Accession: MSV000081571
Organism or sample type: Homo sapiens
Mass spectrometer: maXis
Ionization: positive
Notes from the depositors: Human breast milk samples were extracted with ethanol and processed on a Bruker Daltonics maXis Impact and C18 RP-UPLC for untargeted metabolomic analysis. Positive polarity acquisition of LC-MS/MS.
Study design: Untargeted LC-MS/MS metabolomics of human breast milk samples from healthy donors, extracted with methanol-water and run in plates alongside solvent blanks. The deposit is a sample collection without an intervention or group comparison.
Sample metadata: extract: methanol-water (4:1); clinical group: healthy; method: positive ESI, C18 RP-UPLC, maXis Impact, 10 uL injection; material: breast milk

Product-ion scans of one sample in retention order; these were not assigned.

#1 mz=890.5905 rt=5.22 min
- 226.117,100
- 211.144,52
- 183.152,38
- 511.289,31
- 233.127,25
- 198.125,25
- 115.085,23
- 453.251,23
- 500.274,22
- 550.335,22
- 226.157,21
- 209.089,21
- 716.361,21
- 354.175,20
- 217.133,20
- 410.240,19
- 197.126,18
- 396.225,18

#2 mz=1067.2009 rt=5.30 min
- 226.119,100
- 183.150,57
- 323.173,30
- 211.144,27
- 198.122,26
- 282.179,25
- 169.132,24
- 436.251,24
- 453.246,23
- 327.167,22
- 367.228,18
- 511.291,17
- 197.129,16
- 598.306,15
- 110.073,15
- 169.100,15
- 233.127,15
- 245.129,15

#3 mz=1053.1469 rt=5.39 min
- 226.118,100
- 211.142,44
- 183.149,39
- 229.136,25
- 323.171,24
- 436.256,23
- 697.365,20
- 624.371,19
- 169.133,17
- 325.185,17
- 354.177,17
- 327.173,16
- 233.130,15
- 511.290,15
- 227.118,15
- 598.296,14
- 198.124,14
- 426.237,14

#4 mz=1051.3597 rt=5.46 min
- 226.117,100
- 197.127,39
- 436.255,38
- 211.143,36
- 268.167,34
- 183.149,30
- 325.223,27
- 169.131,24
- 226.160,24
- 323.175,21
- 410.237,21
- 354.179,21
- 318.143,20
- 453.247,20
- 624.373,18
- 550.339,17
- 339.202,16
- 245.130,16

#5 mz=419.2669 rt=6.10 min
- 265.131,100
- 247.121,58
- 229.111,16
- 283.142,12
- 266.134,10
- 211.102,7
- 248.126,7
- 419.269,2
- 230.115,2

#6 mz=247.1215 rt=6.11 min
- 247.122,100
- 229.112,36
- 211.103,21
- 183.020,7
- 240.135,6
- 174.105,6
- 195.125,5
- 219.011,5
- 131.087,4
- 229.074,4
- 231.141,4
- 146.994,4
- 155.033,4

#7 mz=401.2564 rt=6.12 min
- 265.131,100
- 247.122,59
- 211.099,20
- 229.111,17
- 283.143,10
- 266.136,10
- 248.126,7
- 249.152,6
- 385.276,4
- 230.111,4
- 267.134,3
- 247.082,2
- 195.123,2

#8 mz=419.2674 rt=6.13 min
- 265.132,100
- 247.122,61
- 229.111,16
- 211.099,15
- 283.144,14
- 266.136,12
- 248.126,6
- 267.135,3
- 230.111,3
- 401.262,3

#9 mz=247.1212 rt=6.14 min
- 247.121,100
- 229.111,33
- 211.102,28
- 212.107,11
- 133.069,11
- 189.071,11
- 230.029,10
- 149.963,10
- 188.083,10
- 163.083,9
- 198.084,8
- 230.115,7
- 133.098,7
- 203.056,7
- 229.046,7
- 170.067,7
- 202.118,7
- 149.013,7

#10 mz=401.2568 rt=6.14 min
- 265.132,100
- 247.121,66
- 211.100,18
- 229.112,17
- 283.146,10
- 266.131,7
- 249.155,6
- 267.132,4
- 229.075,4
- 262.976,3
- 186.986,3
- 247.084,3
- 288.148,3
- 248.124,3
- 136.995,2
- 310.170,2
- 212.097,2
- 297.148,2

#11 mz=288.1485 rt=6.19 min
- 265.131,100
- 247.120,79
- 211.101,27
- 229.108,22
- 260.205,12
- 248.133,11
- 212.101,10
- 247.167,9
- 167.140,8
- 131.000,7
- 170.928,7
- 185.900,7
- 283.143,6
- 195.066,6
- 143.092,6
- 97.069,6
- 266.132,6
- 186.130,6

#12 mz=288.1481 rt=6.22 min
- 265.132,100
- 247.124,35
- 229.113,20
- 266.134,15
- 211.097,12
- 283.145,9
- 165.012,9
- 248.121,8
- 174.126,6
- 179.049,6
- 123.008,6
- 110.973,6
- 142.974,6
- 241.087,6
- 107.950,5
- 184.047,5
- 160.116,5
- 121.103,5

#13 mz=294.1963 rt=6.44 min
- 275.153,100
- 149.012,56
- 167.020,35
- 257.144,25
- 223.050,23
- 131.000,13
- 239.131,12
- 95.086,11
- 153.006,10
- 276.156,9
- 112.995,8
- 99.024,7
- 257.220,6
- 258.141,6
- 227.043,6
- 134.993,5
- 92.949,5
- 255.129,5

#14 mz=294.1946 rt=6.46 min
- 275.153,100
- 167.022,46
- 257.141,37
- 131.000,26
- 149.013,24
- 239.132,17
- 223.050,16
- 276.169,7
- 240.132,7
- 203.075,6
- 168.030,5
- 265.703,5
- 185.033,5
- 277.154,5
- 123.116,5
- 265.133,4
- 224.049,4
- 158.922,4

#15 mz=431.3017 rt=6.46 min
- 223.049,100
- 275.154,72
- 331.181,71
- 167.023,59
- 349.189,54
- 131.001,47
- 149.011,40
- 203.111,39
- 294.195,34
- 293.164,32
- 112.027,25
- 257.142,25
- 183.174,19
- 257.214,18
- 350.201,12
- 294.704,12
- 95.085,9
- 201.185,8

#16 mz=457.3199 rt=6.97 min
- 275.153,100
- 293.163,52
- 257.141,25
- 239.132,14
- 276.156,10
- 311.174,7
- 294.166,6
- 277.184,5
- 258.146,5
- 240.131,2

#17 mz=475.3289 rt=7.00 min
- 275.153,100
- 293.163,48
- 257.143,17
- 239.131,14
- 276.156,8
- 311.175,6
- 294.165,6
- 258.142,4
- 275.268,2
- 439.319,2

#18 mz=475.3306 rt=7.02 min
- 275.153,100
- 293.164,47
- 257.144,23
- 239.130,13
- 276.157,9
- 294.169,8
- 311.178,7
- 457.316,3
- 258.147,3
- 458.324,3
- 240.132,2
- 439.303,2
- 278.157,2
- 215.034,2

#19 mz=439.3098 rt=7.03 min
- 275.153,100
- 293.163,52
- 257.141,29
- 276.157,11
- 239.136,11
- 311.176,8
- 140.066,5
- 240.137,5
- 294.172,3
- 217.113,3
- 258.146,3
- 269.041,3
- 326.115,3
- 261.137,2
- 290.063,2
- 319.223,2
- 159.078,2

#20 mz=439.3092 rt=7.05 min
- 275.153,100
- 293.163,40
- 257.144,24
- 239.129,12
- 276.156,11
- 311.174,8
- 258.145,6
- 422.996,2
- 299.189,2
- 294.168,2
- 183.174,2
- 240.145,2

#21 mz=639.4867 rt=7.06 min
- 275.152,100
- 293.168,37
- 257.145,29
- 341.206,21
- 239.132,15
- 457.319,10
- 342.213,7
- 439.309,6
- 276.157,5
- 426.169,5
- 277.177,5
- 311.171,4
- 437.299,4
- 476.329,4
- 339.313,4
- 314.079,4
- 294.177,3
- 275.198,3

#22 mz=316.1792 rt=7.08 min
- 275.153,100
- 293.164,44
- 149.059,36
- 239.130,18
- 257.142,12
- 276.156,11
- 105.035,9
- 311.174,8
- 291.118,7
- 294.169,7
- 269.086,6
- 278.230,6
- 309.139,5
- 271.097,5
- 109.100,5
- 87.970,4
- 265.150,4
- 277.185,4

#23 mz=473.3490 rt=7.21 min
- 303.184,100
- 223.050,76
- 359.210,58
- 217.127,52
- 377.221,45
- 322.227,38
- 167.023,32
- 285.173,31
- 149.011,25
- 321.196,23
- 131.001,20
- 112.027,17
- 267.165,17
- 304.188,15
- 285.240,10
- 360.215,10
- 211.204,7
- 109.100,7

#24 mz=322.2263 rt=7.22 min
- 303.185,100
- 285.174,54
- 149.012,43
- 167.023,39
- 267.161,22
- 285.244,18
- 131.001,18
- 223.049,16
- 304.187,14
- 112.025,12
- 95.086,12
- 268.170,8
- 211.203,8
- 286.178,7
- 305.180,6
- 98.975,5
- 212.208,5
- 286.244,4

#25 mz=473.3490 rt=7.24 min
- 303.183,100
- 223.049,69
- 217.127,49
- 322.227,48
- 359.210,39
- 167.021,37
- 149.012,34
- 377.221,30
- 112.027,24
- 285.173,21
- 267.164,20
- 321.197,18
- 131.001,18
- 322.728,14
- 304.190,14
- 360.213,12
- 226.136,12
- 285.241,11

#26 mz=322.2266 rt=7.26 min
- 303.183,100
- 149.012,26
- 167.022,23
- 285.175,22
- 131.000,15
- 267.164,15
- 304.188,15
- 223.048,11
- 286.177,8
- 279.102,4
- 81.072,4
- 120.979,4
- 259.122,4
- 109.099,3
- 268.162,3
- 151.021,3
- 163.027,3
- 133.052,3

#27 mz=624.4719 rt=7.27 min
- 325.234,100
- 622.029,92
- 322.226,23
- 540.007,13
- 326.238,8
- 322.725,8
- 303.183,6
- 217.127,6
- 321.242,5
- 477.992,5
- 359.212,5
- 377.216,4
- 455.991,4
- 223.052,4
- 475.994,4
- 393.969,3
- 558.015,3
- 112.029,2

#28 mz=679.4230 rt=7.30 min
- 303.183,100
- 359.209,52
- 321.196,38
- 285.175,30
- 569.410,25
- 341.197,21
- 375.248,17
- 377.222,15
- 267.162,14
- 304.189,14
- 360.213,11
- 377.175,11
- 570.418,11
- 413.195,9
- 551.398,9
- 395.189,8
- 587.414,8
- 286.173,6

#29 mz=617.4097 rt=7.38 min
- 315.163,100
- 333.173,69
- 337.106,13
- 316.165,11
- 393.966,11
- 265.260,9
- 368.019,8
- 170.943,8
- 331.102,8
- 540.027,8
- 534.259,7
- 291.121,7
- 233.068,7
- 337.193,7
- 341.902,7
- 590.652,7
- 413.980,7
- 167.023,6

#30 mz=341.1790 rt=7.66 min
- 341.181,100
- 223.066,12
- 215.056,10
- 189.044,9
- 241.073,7
- 211.064,6
- 171.032,6
- 187.010,5
- 119.089,5
- 311.152,5
- 151.048,5
- 110.974,5
- 229.160,5
- 269.104,5
- 89.964,4
- 165.013,4
- 179.040,4
- 99.947,4
